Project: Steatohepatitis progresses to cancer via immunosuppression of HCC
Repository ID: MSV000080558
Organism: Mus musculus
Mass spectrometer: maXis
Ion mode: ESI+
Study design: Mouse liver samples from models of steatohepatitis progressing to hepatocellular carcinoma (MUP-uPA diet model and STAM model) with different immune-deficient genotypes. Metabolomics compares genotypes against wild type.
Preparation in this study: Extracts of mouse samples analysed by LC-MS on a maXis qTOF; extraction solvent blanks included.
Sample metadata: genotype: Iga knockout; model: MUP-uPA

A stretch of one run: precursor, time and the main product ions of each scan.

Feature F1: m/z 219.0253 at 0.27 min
strong (>30%): 104.105 219.024
medium (5-30%): 149.989 155.079 201.150
weak (<5%): 134.010 177.061

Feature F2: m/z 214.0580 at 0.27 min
strong (>30%): 214.058
medium (5-30%): 84.958 90.053 96.916 110.072 126.026 142.088 152.861 156.075 196.139

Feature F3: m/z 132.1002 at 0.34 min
strong (>30%): 86.094 132.100

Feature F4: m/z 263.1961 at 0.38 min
strong (>30%): 132.100
medium (5-30%): 86.094 133.103 200.128 246.133

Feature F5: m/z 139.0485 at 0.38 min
strong (>30%): 139.049
medium (5-30%): 121.039
weak (<5%): 93.039 95.056 121.010 122.040

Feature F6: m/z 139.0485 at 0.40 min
strong (>30%): 139.049
medium (5-30%): 121.038
weak (<5%): 93.043 98.972 110.034 116.982 120.037 121.091 122.042 129.100

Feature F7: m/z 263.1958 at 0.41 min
strong (>30%): 132.100
medium (5-30%): 86.094 133.102 200.127 228.123 246.132

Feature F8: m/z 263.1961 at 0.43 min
strong (>30%): 132.100
medium (5-30%): 86.093 133.103 246.132

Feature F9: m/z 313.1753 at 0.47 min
strong (>30%): 132.100 136.074 182.080
medium (5-30%): 165.053 183.084 247.240 265.255 276.088 294.102 311.296

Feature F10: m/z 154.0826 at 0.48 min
strong (>30%): 136.013 154.084
medium (5-30%): 83.046 93.039 110.039 110.069 119.071 128.039 137.046 150.968

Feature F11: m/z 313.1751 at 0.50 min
strong (>30%): 132.100 136.074 182.081
medium (5-30%): 86.093 123.042 147.043 165.053 183.083 247.243 311.293

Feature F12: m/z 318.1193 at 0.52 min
strong (>30%): 137.043 182.079
medium (5-30%): 84.079 86.094 136.075 143.121 165.052 183.083 189.125 316.141

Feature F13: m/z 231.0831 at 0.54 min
strong (>30%): 86.094 132.100 231.080
medium (5-30%): 100.074 118.099 178.108 184.106 190.978 198.074 214.110

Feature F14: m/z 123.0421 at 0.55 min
strong (>30%): 123.042
medium (5-30%): 95.047
weak (<5%): 78.030 80.045 105.042

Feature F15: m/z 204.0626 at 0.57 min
strong (>30%): 86.094 186.077 204.064
medium (5-30%): 84.044 87.098 102.037 118.085 138.053 144.057 175.119

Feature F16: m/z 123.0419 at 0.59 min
strong (>30%): 95.046 123.043
weak (<5%): 81.068 96.048

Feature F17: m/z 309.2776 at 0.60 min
strong (>30%): 86.093 132.100 263.236
medium (5-30%): 133.104 136.074 165.055 182.083 245.228 247.236 265.251

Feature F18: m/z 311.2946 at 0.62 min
strong (>30%): 132.100 136.074 182.080 311.294
medium (5-30%): 123.042 149.129 165.054 247.242 265.253 296.114

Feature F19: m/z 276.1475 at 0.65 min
strong (>30%): 276.148
medium (5-30%): 114.057 129.102 132.098 154.052 159.073 179.054 221.041 258.143 259.149

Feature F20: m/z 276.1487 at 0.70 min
strong (>30%): 125.075 129.102 132.104 147.114 175.118 199.128 212.129 230.132 248.143 258.138

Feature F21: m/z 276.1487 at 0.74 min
strong (>30%): 129.099 230.136 276.147
medium (5-30%): 86.094 131.081 132.100 144.102 159.073 159.112 258.142

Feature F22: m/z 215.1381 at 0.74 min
strong (>30%): 215.142
medium (5-30%): 126.091 147.109 151.969 173.059 173.984 176.942 188.056 211.068 212.160

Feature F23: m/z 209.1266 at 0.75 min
strong (>30%): 84.042 86.094 175.117 200.121
medium (5-30%): 84.076 116.071 129.101 130.088 197.136 209.130

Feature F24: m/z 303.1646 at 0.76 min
strong (>30%): 110.068 285.278 286.277
medium (5-30%): 124.073 155.077 176.118 187.066 201.123 205.084 301.195

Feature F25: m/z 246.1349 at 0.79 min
strong (>30%): 246.132
medium (5-30%): 84.081 86.091 118.087 147.113 171.108 189.122 200.127 216.126 228.122

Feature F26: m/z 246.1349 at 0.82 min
strong (>30%): 200.127 228.125 246.134
medium (5-30%): 84.077 129.100 130.084 147.113 157.095 182.116 229.120

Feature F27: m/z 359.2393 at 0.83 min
strong (>30%): 359.241
medium (5-30%): 147.111 187.106 229.122 230.121 243.108 268.105 272.184 338.242 357.248

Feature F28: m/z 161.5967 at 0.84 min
strong (>30%): 120.079
medium (5-30%): 98.971 121.021 121.083 144.067 153.087
weak (<5%): 100.073 117.060 152.831 154.969

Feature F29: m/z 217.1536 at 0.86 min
strong (>30%): 217.155
medium (5-30%): 84.083 130.081 155.969 159.001 159.061 171.149 173.981 198.030 200.130

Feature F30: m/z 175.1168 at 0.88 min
strong (>30%): 175.118
medium (5-30%): 81.036 86.093 120.078 129.102 130.097 132.955 147.107 155.971 158.076

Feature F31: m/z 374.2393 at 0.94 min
strong (>30%): 143.121 147.070 204.133 374.236
medium (5-30%): 166.087 187.111 240.146 277.102 354.774 357.182

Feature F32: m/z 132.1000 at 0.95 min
strong (>30%): 86.094 103.052 132.100
weak (<5%): 104.053 113.960 114.083 120.935

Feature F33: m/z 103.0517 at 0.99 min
strong (>30%): 103.051
medium (5-30%): 77.035 87.096 95.046

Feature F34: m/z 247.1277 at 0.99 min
strong (>30%): 118.083 247.131
medium (5-30%): 84.040 86.095 126.053 129.100 144.065 184.097 212.097 230.103

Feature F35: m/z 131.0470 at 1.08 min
strong (>30%): 86.094 103.051 131.048
medium (5-30%): 84.959 104.055
weak (<5%): 113.059

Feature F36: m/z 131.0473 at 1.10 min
strong (>30%): 86.093 103.052 131.047
medium (5-30%): 84.956 104.054

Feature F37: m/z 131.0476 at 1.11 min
strong (>30%): 86.093 103.051 131.047
medium (5-30%): 84.959 102.040 104.055 105.045
weak (<5%): 88.949 106.976

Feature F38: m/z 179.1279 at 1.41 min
strong (>30%): 86.094 119.049 129.098 147.106 179.127
medium (5-30%): 132.103 144.092 154.075 156.126 175.118

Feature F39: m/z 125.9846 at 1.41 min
strong (>30%): 84.956

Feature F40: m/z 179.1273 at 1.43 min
strong (>30%): 86.094
medium (5-30%): 84.077 101.098 115.076 119.048 129.098 135.065 156.131 172.103 179.126

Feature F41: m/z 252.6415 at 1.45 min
strong (>30%): 137.044 172.867
medium (5-30%): 117.052 129.104 138.047 156.077 185.098 193.091 207.053 244.147

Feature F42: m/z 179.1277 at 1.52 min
strong (>30%): 86.094 179.127
medium (5-30%): 84.077 119.045 129.100 130.085 132.081 147.114 170.061 175.115

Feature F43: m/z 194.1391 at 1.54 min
strong (>30%): 86.093 175.119 194.139
medium (5-30%): 84.078 116.069 130.087 132.956 135.045 158.093 187.102

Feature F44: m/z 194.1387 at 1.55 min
strong (>30%): 86.093 175.118 194.139
medium (5-30%): 84.079 87.095 115.085 130.083 159.092 171.992 185.164

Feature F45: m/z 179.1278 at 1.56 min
strong (>30%): 86.094 179.127
medium (5-30%): 84.078 95.971 101.103 119.045 129.099 130.086 132.099 147.111

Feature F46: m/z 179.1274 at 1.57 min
strong (>30%): 86.094 179.128
medium (5-30%): 84.077 87.097 119.044 129.099 130.084 147.112
weak (<5%): 132.099

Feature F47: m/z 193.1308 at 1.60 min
strong (>30%): 86.093 175.118 193.132
medium (5-30%): 84.077 112.085 116.069 135.042 157.112 185.102

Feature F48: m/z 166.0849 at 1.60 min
strong (>30%): 120.079 166.085
medium (5-30%): 121.083 143.993 147.108
weak (<5%): 131.046

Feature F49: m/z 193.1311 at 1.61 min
strong (>30%): 86.093 175.118 193.133
medium (5-30%): 87.101 110.068 116.068

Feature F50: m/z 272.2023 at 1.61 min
strong (>30%): 272.204
medium (5-30%): 84.077 86.093 127.084 129.100 147.115 155.080 175.119 204.135 215.137

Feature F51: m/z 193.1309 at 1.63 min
strong (>30%): 86.093 175.117 193.130
medium (5-30%): 84.078 112.086 116.067 130.094 158.088 175.091 187.095

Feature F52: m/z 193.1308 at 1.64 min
strong (>30%): 86.094 175.119 193.132
medium (5-30%): 84.079 87.099 112.085 158.092 170.059
weak (<5%): 110.065

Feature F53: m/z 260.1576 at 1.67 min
strong (>30%): 84.077 86.093 120.079 129.101 143.116 147.111 171.110 260.159
medium (5-30%): 175.117 242.148

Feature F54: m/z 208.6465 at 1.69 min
strong (>30%): 86.094 129.101 147.111
medium (5-30%): 84.079 120.079 130.085 143.116 157.092 175.118 180.137

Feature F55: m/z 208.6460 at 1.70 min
strong (>30%): 129.101 147.111
medium (5-30%): 84.078 86.094 120.078 130.083 143.116 157.096 171.110 175.118

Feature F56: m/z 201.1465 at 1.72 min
strong (>30%): 86.093 175.118 201.146
medium (5-30%): 87.097 115.085 130.059 130.096 176.118 195.963 199.180

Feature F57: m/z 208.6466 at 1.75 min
strong (>30%): 84.078 86.093 129.100 130.085 143.116 147.110 157.097
medium (5-30%): 110.068 175.118 180.134

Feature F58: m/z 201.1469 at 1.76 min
strong (>30%): 86.094 175.117 201.146
weak (<5%): 129.101 158.092 176.119 199.183

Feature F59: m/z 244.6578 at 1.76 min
strong (>30%): 86.094 130.083 147.111
medium (5-30%): 84.078 101.069 116.068 120.079 129.098 175.118 197.127

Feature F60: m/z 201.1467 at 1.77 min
strong (>30%): 86.093 175.118 201.147
medium (5-30%): 87.096 116.068 158.091 199.179
weak (<5%): 156.111

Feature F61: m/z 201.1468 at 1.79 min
strong (>30%): 86.093 175.118 201.147
medium (5-30%): 87.097 158.093 199.181

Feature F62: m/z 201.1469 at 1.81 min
strong (>30%): 86.094 175.116 201.147
medium (5-30%): 84.079 87.097 158.093 199.176
weak (<5%): 120.077 130.092 188.074

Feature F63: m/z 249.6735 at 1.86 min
strong (>30%): 86.094 175.118 199.179 227.175
medium (5-30%): 140.080 158.092 176.121 200.184
weak (<5%): 228.177

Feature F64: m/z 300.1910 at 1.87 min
strong (>30%): 86.094 187.107 300.193
medium (5-30%): 84.079 110.071 185.165 188.110 211.144 213.157 215.127

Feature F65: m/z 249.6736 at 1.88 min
strong (>30%): 86.094 175.117 199.180 227.175
medium (5-30%): 87.097 200.182 228.177

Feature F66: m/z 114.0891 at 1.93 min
strong (>30%): 114.090
weak (<5%): 74.934 96.078

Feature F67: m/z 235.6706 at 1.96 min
strong (>30%): 86.093 199.178
medium (5-30%): 84.077 87.097 129.100 130.088 147.110 200.179 226.157 227.175

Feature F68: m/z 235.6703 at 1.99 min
strong (>30%): 86.093 199.180
medium (5-30%): 84.078 120.078 129.099 130.084 147.111 175.118 226.158 227.175

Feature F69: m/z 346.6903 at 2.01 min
strong (>30%): 118.084 136.074 229.118 303.144 320.173 337.685 346.690
medium (5-30%): 86.094 129.100 201.123

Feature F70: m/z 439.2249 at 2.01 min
strong (>30%): 171.111 215.137 354.172 439.225
medium (5-30%): 136.073 143.116 354.674 364.204 389.688 437.249

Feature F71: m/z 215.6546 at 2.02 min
strong (>30%): 86.094 143.117
medium (5-30%): 84.077 129.101 130.084 147.111 187.138 197.081 203.147 214.145

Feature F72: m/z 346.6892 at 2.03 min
strong (>30%): 84.078 86.093 118.084 129.101 136.074 201.122 229.118 303.146 320.169 346.688

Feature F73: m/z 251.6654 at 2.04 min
strong (>30%): 86.093
medium (5-30%): 84.043 120.078 129.103 147.112 158.092 175.117 187.144 199.180 250.142

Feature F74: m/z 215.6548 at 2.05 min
strong (>30%): 86.095 143.116
medium (5-30%): 84.077 87.096 129.101 130.085 139.073 147.109 148.113 206.838

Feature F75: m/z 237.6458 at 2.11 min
strong (>30%): 86.094
medium (5-30%): 84.080 129.100 130.085 132.077 141.104 147.111 159.095 160.094 175.117

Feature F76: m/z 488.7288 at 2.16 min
strong (>30%): 120.079 488.729
medium (5-30%): 86.093 255.143 276.134 343.207 347.172 424.702 425.198 486.262

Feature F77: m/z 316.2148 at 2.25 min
strong (>30%): 86.094 102.089 159.112 201.123 316.211
medium (5-30%): 120.077 173.126 187.106 199.181 227.175

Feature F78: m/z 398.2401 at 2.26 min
strong (>30%): 86.093 199.180 227.175 398.240
medium (5-30%): 175.116 200.182 228.177 285.157 298.212 396.206

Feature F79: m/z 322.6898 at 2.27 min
strong (>30%): 86.093 201.122 322.689
medium (5-30%): 120.078 157.132 158.091 175.117 215.113 229.117 303.176

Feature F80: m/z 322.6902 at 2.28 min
strong (>30%): 86.094 201.122 229.118 322.690
medium (5-30%): 84.078 136.076 175.115 215.115 232.138 303.178

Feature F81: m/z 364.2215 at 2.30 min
strong (>30%): 86.094 307.679 364.221
medium (5-30%): 84.078 129.101 147.112 215.139 284.123 308.181 362.217

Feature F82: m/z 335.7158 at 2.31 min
strong (>30%): 86.093 120.077 157.133 185.127
medium (5-30%): 129.099 136.075 175.119 255.147 334.180 335.714

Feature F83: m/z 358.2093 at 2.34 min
strong (>30%): 201.123
medium (5-30%): 86.094 156.101 175.119 197.130 202.126 229.118 244.153 246.154 358.211

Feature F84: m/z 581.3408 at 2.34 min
strong (>30%): 581.341
medium (5-30%): 110.069 178.132 223.156 242.149 251.149 361.199 379.209
weak (<5%): 197.128 579.308

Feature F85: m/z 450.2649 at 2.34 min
strong (>30%): 86.093 129.100 229.118 450.264
medium (5-30%): 120.079 173.092 201.124 203.103 441.261 448.223

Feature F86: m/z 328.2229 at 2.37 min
strong (>30%): 86.094 229.154 328.223
medium (5-30%): 120.078 129.100 143.117 171.110 185.168 197.128 215.139

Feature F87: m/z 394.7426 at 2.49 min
strong (>30%): 129.101 394.743
medium (5-30%): 84.077 86.093 120.079 132.100 136.074 279.134 286.151 393.208

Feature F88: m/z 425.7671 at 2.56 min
strong (>30%): 425.767
medium (5-30%): 110.069 178.133 223.155 229.154 251.148
weak (<5%): 86.093 175.119 214.156 242.149

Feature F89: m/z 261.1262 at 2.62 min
strong (>30%): 102.037 261.127
medium (5-30%): 84.077 85.008 86.094 120.079 130.083 132.099 158.116 172.080

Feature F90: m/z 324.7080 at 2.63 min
strong (>30%): 86.093 120.079 199.180 204.134 227.175 275.171 324.708
medium (5-30%): 129.100 130.084 200.184

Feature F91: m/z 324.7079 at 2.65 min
strong (>30%): 86.094 120.079 199.179 204.133 227.174 324.708
medium (5-30%): 129.101 147.111 200.184 275.171

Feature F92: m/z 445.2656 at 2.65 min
strong (>30%): 86.094 203.137 215.138 243.134 356.218 445.267
medium (5-30%): 120.079 197.126 229.154 443.276

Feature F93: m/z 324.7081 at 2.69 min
strong (>30%): 86.093 120.079
medium (5-30%): 84.077 110.069 129.101 130.082 199.179 219.112 227.175 324.705

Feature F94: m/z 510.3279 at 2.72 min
strong (>30%): 136.073 169.132 197.128 312.192 395.263 510.329
medium (5-30%): 86.093 129.100 296.197 313.194

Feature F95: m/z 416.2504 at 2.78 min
strong (>30%): 86.093 161.090 175.118 189.086 401.285 407.246 416.251
medium (5-30%): 116.069 120.079 300.118

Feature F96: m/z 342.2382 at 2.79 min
strong (>30%): 229.155 342.239
medium (5-30%): 86.094 183.148 211.143 213.158 230.156
weak (<5%): 185.162

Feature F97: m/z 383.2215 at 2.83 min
strong (>30%): 383.221
medium (5-30%): 84.078 86.093 104.050 120.078 130.083 147.111 260.106 299.688 374.707

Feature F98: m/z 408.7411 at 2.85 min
strong (>30%): 86.094 131.116 242.149 408.740
medium (5-30%): 120.078 169.132 175.119 197.128 225.122 389.218

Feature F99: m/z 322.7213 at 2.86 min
strong (>30%): 86.093 143.116 171.112
medium (5-30%): 130.085 144.119 147.110 182.080 187.143 260.196 322.721

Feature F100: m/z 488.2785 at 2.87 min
strong (>30%): 488.281
medium (5-30%): 86.093 120.079 129.101 211.142 215.139 229.153 431.732 486.272 486.332
